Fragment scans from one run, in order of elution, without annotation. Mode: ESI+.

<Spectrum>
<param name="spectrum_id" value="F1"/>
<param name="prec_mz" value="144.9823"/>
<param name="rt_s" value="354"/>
<mz>144.9823 121.9665 117.1390 103.9561 100.1128 100.0763 86.0970 72.0453 62.9300</mz>
<RelativeIntensity>0.04 1.00 0.03 0.05 0.03 0.33 0.03 0.04 0.26</RelativeIntensity>
</Spectrum>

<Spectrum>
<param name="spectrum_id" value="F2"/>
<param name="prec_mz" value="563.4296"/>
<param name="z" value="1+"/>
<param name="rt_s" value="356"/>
<mz>563.4284 545.4143 405.1804 378.9706 378.9217 378.8792 199.2508 91.0157 87.8753 72.9194</mz>
<RelativeIntensity>1.00 0.21 0.05 0.08 0.18 0.10 0.04 0.04 0.04 0.04</RelativeIntensity>
</Spectrum>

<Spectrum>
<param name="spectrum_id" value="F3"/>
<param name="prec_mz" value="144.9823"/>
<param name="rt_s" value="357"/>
<mz>144.9821 121.9664 117.1389 103.9560 100.1125 100.0762 86.0971 72.0452 62.9300</mz>
<RelativeIntensity>0.06 1.00 0.02 0.04 0.02 0.31 0.03 0.04 0.25</RelativeIntensity>
</Spectrum>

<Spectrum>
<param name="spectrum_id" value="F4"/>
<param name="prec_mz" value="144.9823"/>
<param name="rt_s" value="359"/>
<mz>144.9825 121.9664 117.1390 103.9559 100.1122 100.0762 86.0972 72.0453 62.9299</mz>
<RelativeIntensity>0.04 1.00 0.02 0.05 0.02 0.32 0.03 0.04 0.23</RelativeIntensity>
</Spectrum>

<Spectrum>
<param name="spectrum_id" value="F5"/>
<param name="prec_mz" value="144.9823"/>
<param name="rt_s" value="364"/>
<mz>144.9822 121.9665 117.1388 103.9560 100.1127 100.0763 86.0971 72.0453 62.9300</mz>
<RelativeIntensity>0.04 1.00 0.03 0.06 0.03 0.29 0.03 0.04 0.23</RelativeIntensity>
</Spectrum>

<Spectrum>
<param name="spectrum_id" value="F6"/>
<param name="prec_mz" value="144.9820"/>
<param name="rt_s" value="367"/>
<mz>144.9821 121.9663 117.1388 103.9559 100.1126 100.0761 86.0970 72.0452 62.9299</mz>
<RelativeIntensity>0.04 1.00 0.03 0.04 0.03 0.30 0.02 0.04 0.25</RelativeIntensity>
</Spectrum>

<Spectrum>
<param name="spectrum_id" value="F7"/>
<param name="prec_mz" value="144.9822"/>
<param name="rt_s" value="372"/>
<mz>144.9821 121.9663 117.1389 103.9559 100.1125 100.0762 86.0971 72.0452 62.9299</mz>
<RelativeIntensity>0.06 1.00 0.02 0.04 0.03 0.29 0.02 0.04 0.24</RelativeIntensity>
</Spectrum>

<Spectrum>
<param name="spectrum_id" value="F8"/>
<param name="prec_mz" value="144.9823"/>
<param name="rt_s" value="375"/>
<mz>144.9823 121.9665 117.1390 103.9560 100.1127 100.0763 86.0972 72.0453 62.9300</mz>
<RelativeIntensity>0.06 1.00 0.02 0.04 0.03 0.29 0.03 0.04 0.22</RelativeIntensity>
</Spectrum>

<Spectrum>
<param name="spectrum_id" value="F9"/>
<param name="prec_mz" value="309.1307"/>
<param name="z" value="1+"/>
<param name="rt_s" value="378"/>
<mz>309.1310 90.9772 59.0503</mz>
<RelativeIntensity>1.00 0.16 0.03</RelativeIntensity>
</Spectrum>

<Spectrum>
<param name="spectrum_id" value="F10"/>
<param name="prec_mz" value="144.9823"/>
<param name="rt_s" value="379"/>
<mz>144.9821 121.9664 117.1390 103.9559 100.1126 100.0762 86.0971 72.0452 62.9300</mz>
<RelativeIntensity>0.07 1.00 0.03 0.04 0.03 0.31 0.03 0.04 0.25</RelativeIntensity>
</Spectrum>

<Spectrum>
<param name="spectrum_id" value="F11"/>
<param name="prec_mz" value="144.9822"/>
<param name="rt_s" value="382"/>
<mz>144.9822 121.9664 117.1389 103.9559 100.1125 100.0762 86.0971 72.0452 62.9300</mz>
<RelativeIntensity>0.07 1.00 0.02 0.04 0.03 0.27 0.02 0.04 0.25</RelativeIntensity>
</Spectrum>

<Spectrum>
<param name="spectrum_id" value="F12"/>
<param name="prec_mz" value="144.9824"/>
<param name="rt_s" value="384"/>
<mz>144.9822 121.9664 117.1390 103.9560 100.1126 100.0762 86.0971 72.0453 62.9300</mz>
<RelativeIntensity>0.06 1.00 0.02 0.03 0.03 0.27 0.03 0.04 0.23</RelativeIntensity>
</Spectrum>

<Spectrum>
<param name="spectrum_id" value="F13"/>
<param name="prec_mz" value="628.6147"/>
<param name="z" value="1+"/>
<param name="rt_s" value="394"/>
<mz>628.6147 415.2550 398.1578 378.9424 378.8981 378.7914 321.3271 308.2957 266.2546 232.1726 229.2139 177.1131 133.0863 98.0606 89.0603</mz>
<RelativeIntensity>1.00 0.08 0.01 0.02 0.05 0.01 0.65 0.25 0.01 0.01 0.01 0.01 0.06 0.02 0.13</RelativeIntensity>
</Spectrum>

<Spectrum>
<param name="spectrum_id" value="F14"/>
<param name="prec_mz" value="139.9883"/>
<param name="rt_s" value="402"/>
<mz>139.9888 122.0441 116.9728 114.0900 99.0562 98.9848 98.9622 74.0976 57.9360</mz>
<RelativeIntensity>0.03 0.02 1.00 0.09 0.12 0.03 0.04 0.65 0.23</RelativeIntensity>
</Spectrum>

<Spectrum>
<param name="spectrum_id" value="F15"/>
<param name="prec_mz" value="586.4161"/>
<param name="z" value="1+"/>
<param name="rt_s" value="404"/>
<mz>586.4136 523.3508 520.3646 518.7010 492.4080 324.9267 259.1441 247.9175 215.1314 190.1656 145.1160 144.9016 133.0864 89.0607 78.9659 57.0710</mz>
<RelativeIntensity>1.00 0.08 0.06 0.07 0.14 0.06 0.06 0.06 0.06 0.06 0.06 0.06 0.09 0.15 0.05 0.07</RelativeIntensity>
</Spectrum>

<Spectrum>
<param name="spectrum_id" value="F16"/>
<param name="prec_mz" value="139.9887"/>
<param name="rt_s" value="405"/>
<mz>139.9881 122.0439 116.9729 114.0903 99.0564 98.9626 96.0794 74.0977 57.9361</mz>
<RelativeIntensity>0.02 0.02 1.00 0.12 0.16 0.03 0.03 0.67 0.19</RelativeIntensity>
</Spectrum>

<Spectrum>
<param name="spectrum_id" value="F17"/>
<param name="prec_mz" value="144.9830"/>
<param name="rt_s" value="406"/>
<mz>144.9826 121.9668 103.9562 100.1128 100.0765 72.0455 62.9301</mz>
<RelativeIntensity>0.05 1.00 0.04 0.02 0.23 0.03 0.22</RelativeIntensity>
</Spectrum>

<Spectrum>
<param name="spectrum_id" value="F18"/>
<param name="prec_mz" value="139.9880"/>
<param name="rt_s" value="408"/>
<mz>139.9890 122.0440 116.9727 114.0897 99.0562 98.9851 98.9622 74.0976 57.9360</mz>
<RelativeIntensity>0.07 0.05 1.00 0.13 0.19 0.04 0.04 0.92 0.19</RelativeIntensity>
</Spectrum>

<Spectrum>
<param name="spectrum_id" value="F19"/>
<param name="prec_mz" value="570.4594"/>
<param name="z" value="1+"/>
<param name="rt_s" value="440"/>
<mz>570.4575 526.9020 492.9888 444.8549 429.3311 415.7503 389.6562 378.8887 378.8446 371.2281 248.1305 212.1750 177.1127 133.0862 89.0605 88.0130 88.0077 83.0841 80.9125 60.0331</mz>
<RelativeIntensity>0.18 0.03 0.03 0.03 0.04 0.03 0.03 0.13 0.06 0.51 0.03 0.03 0.12 0.33 1.00 0.03 0.03 0.03 0.02 0.03</RelativeIntensity>
</Spectrum>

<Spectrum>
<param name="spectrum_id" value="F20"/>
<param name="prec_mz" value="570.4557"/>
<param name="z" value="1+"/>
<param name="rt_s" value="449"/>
<mz>570.4520 371.2249 201.0082 177.1108 133.0850 91.9783 89.0596</mz>
<RelativeIntensity>0.28 0.78 0.04 0.22 0.42 0.08 1.00</RelativeIntensity>
</Spectrum>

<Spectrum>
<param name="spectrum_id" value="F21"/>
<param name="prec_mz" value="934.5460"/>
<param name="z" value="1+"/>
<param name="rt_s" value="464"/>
<mz>934.5408 926.7267 901.5385 606.2463 547.2325 519.2404 491.2094 490.1994 489.1955 401.6543 379.9195 378.9157 378.8758 276.7605 165.8194</mz>
<RelativeIntensity>1.00 0.05 0.08 0.47 0.28 0.94 0.06 0.25 0.09 0.05 0.05 0.06 0.09 0.05 0.04</RelativeIntensity>
</Spectrum>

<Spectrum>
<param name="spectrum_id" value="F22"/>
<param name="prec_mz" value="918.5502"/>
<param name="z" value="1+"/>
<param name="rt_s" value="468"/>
<mz>918.5485 886.5245 676.2916 665.1563 606.2458 591.2628 561.2150 533.2198 519.2393 501.1924 490.1956 475.2143 473.1982 459.1799 447.1808 445.1639 378.9321 378.8880 378.8392 223.8658 105.9731</mz>
<RelativeIntensity>1.00 0.04 0.28 0.03 0.07 0.03 0.12 0.04 0.18 0.15 0.10 0.06 0.14 0.22 0.03 0.06 0.06 0.11 0.03 0.03 0.03</RelativeIntensity>
</Spectrum>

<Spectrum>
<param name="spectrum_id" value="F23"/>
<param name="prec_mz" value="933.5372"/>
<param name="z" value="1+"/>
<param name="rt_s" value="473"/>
<mz>933.5331 915.5314 618.2463 577.2451 559.2351 533.2573 532.2114 517.2239 505.2245 491.2490 474.2048 390.0182 378.9349 378.8938 378.8515 378.7911 301.7222 228.9266 191.9543</mz>
<RelativeIntensity>1.00 0.57 0.11 0.09 0.08 0.07 0.11 0.29 0.24 0.07 0.09 0.05 0.10 0.20 0.07 0.06 0.05 0.05 0.06</RelativeIntensity>
</Spectrum>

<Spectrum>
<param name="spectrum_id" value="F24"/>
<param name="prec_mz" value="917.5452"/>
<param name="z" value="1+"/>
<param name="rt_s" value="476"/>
<mz>917.5432 899.5390 885.5434 839.5095 776.2250 761.0259 750.5759 696.1989 620.2622 589.2448 547.2384 545.2186 534.2272 533.2191 519.2048 517.2243 506.2345 488.2199 487.2144 475.2140 474.2041 473.1974 460.2258 378.9272 378.8836 347.3757</mz>
<RelativeIntensity>1.00 0.29 0.09 0.11 0.02 0.02 0.03 0.02 0.05 0.08 0.05 0.03 0.10 0.15 0.03 0.03 0.11 0.04 0.09 0.08 0.32 0.09 0.02 0.07 0.08 0.02</RelativeIntensity>
</Spectrum>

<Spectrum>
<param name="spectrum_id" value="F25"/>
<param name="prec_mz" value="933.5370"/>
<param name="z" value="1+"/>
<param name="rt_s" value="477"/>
<mz>933.5373 915.5214 673.2651 605.2403 573.2124 545.2188 529.2218 527.2092 518.2271 517.2253 499.2122 490.2393 487.2105 471.2196 224.7932 167.0206 143.1521 91.9791</mz>
<RelativeIntensity>0.52 0.11 0.03 1.00 0.13 0.55 0.14 0.07 0.09 0.24 0.12 0.04 0.02 0.03 0.03 0.02 0.02 0.03</RelativeIntensity>
</Spectrum>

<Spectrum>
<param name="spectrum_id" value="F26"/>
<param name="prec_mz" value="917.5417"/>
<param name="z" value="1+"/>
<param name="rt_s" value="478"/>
<mz>917.5444 899.5341 839.5135 607.3438 589.2422 545.2141 529.2209 527.2049 517.2207 501.2269 499.2130 487.2104 474.2075 473.1953 131.9440 105.9183</mz>
<RelativeIntensity>1.00 0.31 0.25 0.04 0.08 0.04 0.06 0.04 0.25 0.04 0.04 0.25 0.04 0.05 0.03 0.04</RelativeIntensity>
</Spectrum>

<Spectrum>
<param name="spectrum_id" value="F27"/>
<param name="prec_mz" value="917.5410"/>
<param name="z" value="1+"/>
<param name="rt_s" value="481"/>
<mz>917.5432 899.5378 675.2838 589.2466 563.2604 561.2511 529.2272 501.2302 487.2141 474.2059 473.1949 401.1691 353.0753 311.1230 182.0269 80.0539</mz>
<RelativeIntensity>0.69 0.04 0.04 1.00 0.06 0.07 0.31 0.21 0.49 0.05 0.05 0.04 0.04 0.04 0.03 0.03</RelativeIntensity>
</Spectrum>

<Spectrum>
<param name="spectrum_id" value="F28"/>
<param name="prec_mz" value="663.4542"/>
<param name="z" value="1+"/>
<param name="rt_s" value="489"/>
<mz>663.4535 607.3910 551.3289 495.2664 439.2038 383.1409 378.8987 327.0782 251.0469 147.1170 57.0709</mz>
<RelativeIntensity>0.40 0.31 0.29 1.00 0.56 0.47 0.03 0.53 0.04 0.03 0.24</RelativeIntensity>
</Spectrum>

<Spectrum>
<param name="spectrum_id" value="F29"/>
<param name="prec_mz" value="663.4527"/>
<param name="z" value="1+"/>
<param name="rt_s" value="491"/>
<mz>663.4557 607.3920 551.3292 495.2665 439.2044 383.1414 327.0785 251.0473 57.0710</mz>
<RelativeIntensity>0.57 0.48 0.29 1.00 0.47 0.42 0.44 0.04 0.20</RelativeIntensity>
</Spectrum>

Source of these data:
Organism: Garcinia hanburyi
Instrument: Q Exactive
Run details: method: Q Exactive, reverse phase C18, ESI positive; material: leaves; extract: ethyl acetate (100%)
Data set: sdiv ecometabolomics toydataset
